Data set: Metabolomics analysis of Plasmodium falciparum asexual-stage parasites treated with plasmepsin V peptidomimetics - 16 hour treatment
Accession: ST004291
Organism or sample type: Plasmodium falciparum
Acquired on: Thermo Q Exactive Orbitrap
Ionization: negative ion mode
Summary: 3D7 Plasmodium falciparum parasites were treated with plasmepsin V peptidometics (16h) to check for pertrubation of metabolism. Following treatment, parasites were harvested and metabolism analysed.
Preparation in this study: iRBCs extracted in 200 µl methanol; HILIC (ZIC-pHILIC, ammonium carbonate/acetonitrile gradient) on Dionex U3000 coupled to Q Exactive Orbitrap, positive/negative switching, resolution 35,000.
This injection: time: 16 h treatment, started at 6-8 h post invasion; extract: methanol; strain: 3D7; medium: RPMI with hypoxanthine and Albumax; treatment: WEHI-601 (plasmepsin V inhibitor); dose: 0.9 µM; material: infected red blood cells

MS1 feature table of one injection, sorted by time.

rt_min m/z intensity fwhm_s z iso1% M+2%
11.14 171.066 1.1e5 19 - - -
11.14 758.756 9.4e4 25 - - -
11.14 186.114 9.1e4 15 - - -
11.14 453.400 5.5e4 7 - - -
11.16 465.937 1.7e5 14 1 15 -
11.16 359.132 6.1e4 18 - - -
11.16 400.416 5.7e4 10 - - -
11.17 179.056 9.8e4 17 - - -
11.17 399.965 8.7e4 14 - - -
11.17 187.098 6.5e4 27 - - -
11.17 437.168 6.2e4 17 - - -
11.19 319.077 2.9e5 11 1 13 5
11.19 571.902 1.7e5 15 - - -
11.19 611.895 9.4e4 15 - - -
11.19 677.867 9.0e4 15 - - -
11.20 248.114 1.0e5 14 - - -
11.20 600.380 7.6e4 13 1 53 -
11.20 359.973 7.2e4 15 - - -
11.24 505.929 1.8e5 14 - - -
11.24 124.991 1.6e5 13 - - -
11.24 438.927 7.9e4 18 - - -
11.24 272.019 6.5e4 18 - - -
11.25 224.166 7.8e4 103 - - -
11.27 225.065 3.1e5 18 1 16 -
11.27 265.057 1.2e5 18 1 20 -
11.30 204.086 1.9e5 18 - - -
11.30 331.029 1.4e5 17 1 16 -
11.30 418.931 1.2e5 18 - - -
11.30 476.986 1.0e5 20 - - -
11.30 371.022 9.5e4 20 - - -
11.30 471.913 8.8e4 16 - - -
11.30 363.120 8.8e4 17 - - -
11.30 648.923 7.9e4 18 - - -
11.30 246.942 5.2e4 70 - - -
11.32 157.026 2.6e5 15 - - -
11.32 167.035 5.7e4 15 - - -
11.33 232.083 1.9e5 17 1 12 -
11.33 436.993 1.1e5 20 1 17 -
11.33 170.997 8.7e4 94 - - -
11.35 365.949 9.3e4 20 - - -
11.35 348.889 5.9e4 18 - - -
11.37 542.957 9.6e4 18 - - -
11.38 116.929 1.8e5 80 - - -
11.38 385.945 1.2e5 16 2 28 -
11.38 440.887 1.0e5 70 - - -
11.38 295.907 7.2e4 68 - - -
11.41 105.936 6.4e4 144 - - -
11.43 168.050 1.1e5 158 - - -
11.45 185.093 3.1e5 17 - - -
11.45 408.855 5.5e4 25 - - -
11.46 344.878 9.9e4 40 - - -
11.49 332.147 8.4e4 16 - - -
11.49 483.947 7.7e4 76 - - -
11.49 417.857 6.2e4 23 - - -
11.51 169.098 9.1e4 173 - - -
11.51 325.185 8.9e4 169 - - -
11.53 450.842 5.9e4 26 - - -
11.54 215.104 2.8e5 20 1 11 7
11.54 163.061 1.4e5 19 - - -
11.54 291.895 1.3e5 40 - - -
11.54 397.860 1.1e5 30 - - -
11.54 417.976 1.1e5 73 - - -
11.54 209.067 7.2e4 18 - - -
11.56 311.892 8.9e4 38 - - -
11.56 258.909 5.3e4 38 - - -
11.59 196.109 1.2e5 16 - - -
11.59 364.874 8.9e4 29 - - -
11.61 196.062 5.7e4 19 - - -
11.62 137.036 7.3e4 16 - - -
11.64 355.873 5.2e4 20 - - -
11.69 350.103 7.4e4 13 1 13 -
11.69 238.913 5.6e4 36 - - -
11.71 500.817 7.5e4 49 - - -
11.71 589.912 6.8e4 53 - - -
11.72 434.843 5.7e4 46 - - -
11.75 167.058 1.2e5 163 - - -
11.80 416.842 8.9e4 58 - - -
11.84 283.079 7.7e4 36 - - -
11.85 220.083 3.4e5 39 - - -
11.85 122.976 6.7e4 82 - - -
11.85 175.073 6.2e4 23 - - -
11.87 128.072 1.7e5 15 1 11 -
11.87 611.957 7.3e4 49 - - -
11.87 182.044 6.2e4 43 - - -
11.87 505.991 5.6e4 57 - - -
11.87 523.940 5.3e4 43 - - -
11.88 119.035 3.1e5 39 - - -
11.88 100.040 1.1e5 36 - - -
11.88 394.851 9.3e4 51 - - -
11.90 225.100 8.9e4 17 - - -
11.90 340.001 6.7e4 14 - - -
11.90 445.965 5.7e4 16 - - -
11.90 126.905 5.2e4 26 - - -
11.95 191.056 1.4e5 18 - - -
11.97 254.067 1.2e5 17 1 15 -
12.00 256.059 6.4e4 43 - - -
12.01 211.084 6.9e4 25 - - -
12.03 570.268 5.2e4 114 1 39 -
12.05 312.011 2.2e5 82 - - -
12.06 87.009 2.9e5 10 1 4 -
12.06 201.125 2.7e5 15 - - -
12.06 377.983 1.7e5 74 - - -
12.06 290.030 1.5e5 74 - - -
12.06 328.879 1.3e5 54 - - -
12.06 156.064 1.1e5 15 - - -
12.06 105.019 1.0e5 18 - - -
12.06 337.162 1.0e5 16 1 20 -
12.06 221.082 9.2e4 185 - - -
12.06 200.055 9.0e4 16 - - -
12.06 539.929 6.6e4 13 - - -
12.06 433.966 6.0e4 8 - - -
12.06 223.107 5.3e4 14 - - -
12.06 473.957 5.2e4 13 - - -
12.08 311.169 8.7e4 207 - - -
12.08 255.133 8.3e4 12 - - -
12.13 114.056 2.4e5 5 - - -
12.14 165.041 2.1e5 19 - - -
12.14 199.023 1.8e5 27 - - -
12.14 398.131 1.6e5 22 1 20 -
12.14 129.019 1.1e5 34 - - -
12.16 350.870 6.8e4 80 - - -
12.16 115.004 5.9e4 26 - - -
12.17 356.001 5.4e4 72 - - -
12.17 205.083 5.3e4 23 - - -
12.19 245.114 1.6e5 15 1 13 -
12.21 87.009 3.5e5 15 - - -
12.22 569.266 1.4e5 116 - - -
12.22 209.067 7.8e4 19 - - -
12.24 224.057 1.9e5 14 - - -
12.24 629.378 1.9e5 23 - - -
12.24 250.037 1.8e5 125 - - -
12.24 577.905 5.3e4 18 - - -
12.24 227.167 5.2e4 120 - - -
12.26 471.942 1.0e5 17 1 20 -
12.26 169.012 5.6e4 25 - - -
12.27 537.913 9.6e4 18 1 10 -
12.27 139.040 6.2e4 15 - - -
12.29 431.949 1.6e5 18 - - -
12.29 154.049 8.0e4 18 - - -
12.29 335.146 5.6e4 14 - - -
12.30 325.985 2.5e5 15 1 9 -
12.30 365.977 1.9e5 15 - - -
12.30 566.393 8.3e4 16 - - -
12.30 198.038 6.4e4 21 - - -
12.34 575.312 7.8e4 29 1 32 -
12.34 630.382 7.4e4 19 - - -
12.34 319.968 5.4e4 15 - - -
12.35 94.981 2.2e5 6 - - -
12.35 251.101 1.3e5 15 1 8 -
12.35 359.960 7.9e4 16 - - -
12.35 425.933 6.6e4 16 - - -
12.35 409.968 5.9e4 15 - - -
12.37 260.013 9.6e4 13 - - -
12.38 206.047 2.1e5 74 - - -
12.38 222.039 8.2e4 17 - - -
12.42 289.141 5.3e4 12 - - -
12.50 222.915 2.0e5 61 - - -
12.51 442.195 5.9e4 15 1 18 -
12.53 156.943 2.2e5 88 - - -
12.53 244.906 1.6e5 42 - - -
12.53 260.114 1.6e5 13 1 12 -
12.53 111.020 1.4e5 16 - - -
12.53 473.311 1.0e5 149 - - -
12.53 262.907 9.2e4 16 - - -
12.53 294.180 6.9e4 181 - - -
12.53 533.253 5.3e4 108 - - -
12.55 310.878 1.1e5 61 - - -
12.55 117.019 5.7e4 18 - - -
12.58 312.953 7.8e4 15 - - -
12.60 453.335 1.9e5 149 - - -
12.60 364.057 5.7e4 13 - - -
12.61 275.068 1.4e5 14 1 7 -
12.63 225.000 1.4e5 16 - - -
12.63 246.981 1.3e5 15 - - -
12.63 220.119 7.4e4 14 - - -
12.64 342.075 1.6e5 18 - - -
12.64 185.007 1.0e5 15 - - -
12.64 587.367 1.0e5 18 1 36 -
12.64 158.119 6.1e4 11 - - -
12.66 245.043 2.4e5 12 - - -
12.66 141.017 8.9e4 16 - - -
12.66 413.977 8.5e4 26 - - -
12.66 572.081 6.3e4 13 1 30 -
12.68 206.104 5.3e4 15 - - -
12.69 101.024 3.0e5 16 1 4 -
12.71 151.061 1.1e5 15 - - -
12.71 326.063 7.7e4 13 1 20 -
12.72 363.154 1.6e5 12 1 15 -
12.72 348.006 1.5e5 24 - - -
12.72 472.089 1.0e5 13 1 12 -
12.74 341.172 2.0e5 13 1 23 -
12.74 199.001 8.4e4 13 - - -
12.74 347.159 6.4e4 12 - - -
12.74 544.228 6.4e4 11 - - -
12.76 119.050 7.0e4 61 - - -
12.76 193.072 5.9e4 12 - - -
12.76 232.094 5.3e4 18 - - -
12.77 632.402 2.2e5 14 1 41 -
12.77 161.046 1.4e5 45 - - -
12.77 212.057 6.0e4 35 - - -
12.79 149.046 1.3e5 18 - - -
12.80 405.105 2.8e5 13 1 24 -
12.80 631.394 2.4e5 19 - - -
12.80 427.086 1.3e5 14 1 23 -
12.82 391.155 1.9e5 15 1 21 -
12.82 399.097 1.2e5 12 1 24 -
12.82 382.112 9.7e4 10 - - -
12.82 858.573 9.2e4 13 - - -
12.82 341.989 6.6e4 22 - - -
12.84 201.038 2.0e5 27 - - -
12.84 421.078 1.2e5 13 1 21 -
12.84 413.137 1.0e5 19 - - -
12.84 236.024 8.1e4 17 - - -
12.84 467.079 6.0e4 16 1 17 -
12.85 218.023 2.6e5 18 1 11 -
12.85 323.987 1.9e5 18 - - -
12.85 443.060 9.1e4 12 - - -
12.85 301.995 8.2e4 18 1 13 -
12.85 617.356 6.8e4 29 - - -
12.85 179.073 5.4e4 29 - - -
12.87 241.031 6.2e4 25 - - -
12.89 363.980 9.6e4 17 1 10 -
12.89 243.045 6.0e4 21 - - -
12.89 316.115 5.8e4 14 - - -
12.89 431.153 5.2e4 11 - - -
12.90 258.015 2.3e5 16 - - -
12.90 368.077 1.7e5 15 1 16 -
12.92 429.952 7.5e4 14 - - -
12.97 211.002 3.0e5 14 1 7 -
12.98 310.878 1.6e5 23 - - -
12.98 350.870 7.7e4 21 - - -
12.98 416.842 5.5e4 16 - - -
12.98 262.907 5.5e4 22 - - -
13.02 288.897 5.5e4 25 - - -
13.02 364.119 5.3e4 15 - - -
13.03 236.078 1.3e5 14 - - -
13.05 90.971 9.8e4 100 - - -
13.05 176.057 6.4e4 15 - - -
13.06 244.906 3.0e5 26 - - -
13.08 334.053 7.2e4 12 - - -
13.08 344.852 5.2e4 25 - - -
13.10 217.012 6.2e4 17 - - -
13.10 325.116 6.0e4 15 - - -
13.11 288.120 1.3e5 15 1 7 -
13.13 312.070 2.4e5 13 1 11 -
13.13 382.136 9.2e4 17 1 20 -
13.15 328.044 1.3e5 13 - - -
13.15 434.008 5.8e4 14 - - -
13.16 281.088 8.7e4 16 - - -
13.16 350.025 6.2e4 14 - - -
13.18 227.079 1.2e5 16 - - -
13.20 206.911 6.5e4 27 - - -
13.21 182.931 1.7e5 34 - - -
13.21 352.082 9.0e4 14 - - -
13.23 166.044 6.7e4 14 - - -
13.24 238.889 1.4e5 30 - - -
13.24 366.844 6.5e4 25 - - -
13.26 260.880 3.0e5 25 - - -
13.26 326.852 1.7e5 24 - - -
13.26 360.827 5.5e4 18 - - -
13.26 448.790 5.4e4 16 - - -
13.28 200.942 2.0e5 29 - - -
13.28 172.917 1.7e5 37 - - -
13.28 143.035 1.0e5 23 - - -
13.28 89.024 8.2e4 12 - - -
13.28 382.818 6.4e4 20 - - -
13.29 244.167 8.2e4 16 - - -
13.29 113.024 5.6e4 18 - - -
13.31 156.952 1.3e5 28 - - -
13.31 266.011 1.2e5 37 - - -
13.31 404.827 6.0e4 19 - - -
13.31 282.888 5.5e4 24 - - -
13.31 442.778 5.5e4 20 - - -
13.34 175.073 2.0e5 18 1 10 -
13.34 320.845 1.4e5 21 - - -
13.34 304.871 9.6e4 22 - - -
13.34 254.862 8.0e4 23 - - -
13.34 420.800 6.5e4 20 - - -
13.36 276.854 1.9e5 22 - - -
13.36 342.826 1.5e5 22 - - -
13.36 228.099 1.1e5 17 - - -
13.36 398.792 5.6e4 18 - - -
13.38 253.093 2.5e5 16 1 12 -
13.38 139.040 9.9e4 17 - - -
13.38 245.078 7.3e4 17 - - -
13.41 368.038 1.3e5 14 - - -
13.41 405.994 6.8e4 13 - - -
13.44 384.012 2.7e5 14 1 13 10
13.44 358.800 1.0e5 19 - - -
13.46 238.859 9.6e4 24 - - -
13.46 134.048 7.1e4 17 - - -
13.47 260.071 1.1e5 13 - - -
13.47 336.819 1.1e5 22 - - -
13.47 483.968 7.1e4 13 - - -
13.49 318.077 2.8e5 18 1 11 -
13.49 685.089 5.9e4 12 - - -
13.50 298.862 7.6e4 27 - - -
13.50 741.054 5.2e4 13 - - -
13.52 123.902 2.0e5 170 - - -
13.52 125.900 1.7e5 189 - - -
13.52 216.916 1.0e5 30 - - -
13.52 292.828 6.5e4 20 - - -
13.54 260.906 9.1e4 31 - - -
13.55 121.030 3.1e5 96 - - -
13.55 684.086 2.2e5 15 - - -
13.55 740.053 1.9e5 13 - - -
13.55 248.033 1.6e5 16 - - -
13.55 562.037 1.1e5 14 - - -
13.55 840.012 7.4e4 12 - - -
13.55 748.037 6.3e4 9 2 69 -
13.55 722.042 6.2e4 14 - - -
13.55 1012.638 5.4e4 5 - - -
13.55 759.028 5.3e4 6 - - -
13.57 198.905 2.0e5 32 - - -
13.57 778.008 7.6e4 13 - - -
13.57 215.033 5.3e4 17 - - -
13.58 98.967 3.3e5 4 - - -
13.58 166.023 2.1e5 82 - - -
13.58 793.982 1.1e5 14 1 42 -
13.58 855.985 6.2e4 10 - - -
13.60 259.020 8.0e4 14 - - -
13.60 738.021 7.8e4 7 - - -
13.60 340.966 7.0e4 10 - - -
13.60 101.061 5.6e4 5 - - -
13.62 347.120 8.9e4 21 - - -
13.63 882.140 7.8e4 10 - - -
13.63 235.170 5.3e4 7 - - -
13.65 318.984 1.0e5 11 - - -
13.65 356.940 1.0e5 9 - - -
13.65 773.993 7.5e4 8 - - -
13.65 221.026 6.2e4 4 - - -
13.66 211.001 1.9e5 15 - - -
13.66 844.185 1.5e5 11 1 41 -
13.68 736.036 2.1e5 10 1 29 50
13.68 274.994 1.5e5 12 - - -
13.68 203.054 1.3e5 16 - - -
13.68 233.007 8.0e4 11 - - -
13.68 378.134 7.1e4 11 - - -
13.70 224.057 2.1e5 18 1 18 -
13.70 95.986 1.5e5 18 - - -
13.70 363.151 1.1e5 13 - - -
13.70 576.031 1.1e5 9 - - -
13.70 228.848 9.6e4 12 - - -
13.70 231.099 7.4e4 16 - - -
13.70 294.820 6.1e4 8 - - -
13.70 281.028 5.4e4 10 - - -
13.71 292.960 1.7e5 10 - - -
13.71 239.030 1.1e5 11 - - -
13.71 294.958 9.5e4 10 - - -
13.71 195.070 9.2e4 25 - - -
13.71 276.986 6.8e4 8 - - -
13.71 310.794 6.6e4 9 - - -
13.71 212.874 6.5e4 11 - - -
13.71 918.116 5.4e4 8 - - -
13.71 312.792 5.2e4 10 - - -
13.73 163.061 1.5e5 19 - - -
13.73 217.083 1.4e5 8 - - -
13.73 330.935 9.3e4 10 - - -
13.73 263.018 7.7e4 14 - - -
13.73 217.020 6.9e4 18 - - -
13.73 366.892 5.5e4 7 - - -
13.73 232.837 5.3e4 4 - - -
13.74 257.001 1.8e5 9 - - -
13.74 328.937 1.2e5 9 - - -
13.74 268.984 7.8e4 13 - - -
13.74 385.117 6.7e4 7 - - -
13.74 195.021 5.7e4 11 - - -
13.74 348.768 5.2e4 4 - - -
13.74 809.970 5.2e4 9 - - -
13.76 402.869 9.6e4 7 - - -
13.76 404.868 8.5e4 7 - - -
13.76 89.024 6.9e4 19 - - -
13.76 181.094 6.0e4 9 - - -
13.76 195.075 5.6e4 12 - - -
13.76 195.037 5.4e4 14 - - -
13.77 135.895 7.3e4 23 - - -
13.77 487.233 7.1e4 21 - - -
13.77 371.137 6.2e4 8 - - -
13.79 364.914 1.8e5 11 - - -
13.79 292.978 1.6e5 11 - - -
13.79 368.909 8.6e4 9 - - -
13.79 103.999 5.7e4 10 - - -
13.79 396.677 5.3e4 10 - - -
13.81 366.912 2.3e5 9 - - -
13.81 290.981 2.1e5 12 - - -
13.81 217.066 2.1e5 13 - - -
13.81 246.814 1.3e5 14 - - -
13.81 440.845 1.2e5 10 - - -
13.81 217.090 9.7e4 15 - - -
13.81 438.846 9.4e4 8 - - -
13.81 322.744 6.7e4 15 - - -
13.81 516.773 5.9e4 9 - - -
13.81 320.747 5.9e4 12 - - -
13.82 136.892 2.0e5 40 - - -
13.82 514.776 6.5e4 6 - - -
13.82 300.752 5.2e4 9 - - -
13.84 305.045 1.8e5 26 - - -
13.84 399.128 1.5e5 9 - - -
13.84 442.842 8.5e4 9 - - -
13.85 318.096 3.3e5 14 1 8 -
